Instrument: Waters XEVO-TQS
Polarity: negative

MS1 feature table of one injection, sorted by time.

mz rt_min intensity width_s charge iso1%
311.376 1.16 3.6e6 14 - -
310.800 1.16 3.3e6 16 - -
181.710 1.16 3.1e6 8 - -
182.094 1.16 3.0e6 6 - -
311.568 1.16 2.9e6 12 - -
181.774 1.16 2.7e6 12 - -
310.672 1.16 2.7e6 8 - -
182.030 1.16 2.5e6 10 - -
311.440 1.16 2.4e6 24 - -
182.158 1.16 2.0e6 16 - -
182.350 1.16 1.7e6 14 - -
339.357 1.16 1.7e6 20 - -
312.529 1.16 1.6e6 16 - -
194.517 1.16 1.6e6 20 - -
172.809 1.19 4.6e6 12 - -
173.257 1.19 4.3e6 10 - -
172.552 1.19 4.0e6 24 - -
173.385 1.19 3.1e6 14 - -
219.426 1.19 1.9e6 24 - -
296.970 1.19 1.6e6 27 - -
255.477 1.19 1.6e6 10 - -
182.542 1.19 8.3e5 12 - -
132.401 1.22 2.1e6 18 - -
146.489 1.22 1.7e6 33 - -
255.221 1.22 1.6e6 33 - -
191.187 1.22 1.5e6 12 - -
219.234 1.22 1.5e6 51 - -
334.619 1.22 1.4e6 22 - -
314.194 1.22 1.4e6 18 - -
314.258 1.22 1.3e6 14 - -
95.385 1.26 3.4e6 10 - -
155.070 1.26 1.6e6 43 - -
283.779 1.26 9.7e5 14 - -
235.819 1.26 9.1e5 14 - -
219.490 1.29 2.0e6 33 - -
147.194 1.29 1.6e6 27 - -
190.739 1.29 1.5e6 18 - -
203.354 1.29 9.8e5 12 - -
324.887 1.33 4.1e6 14 - -
136.883 1.33 3.0e6 8 - -
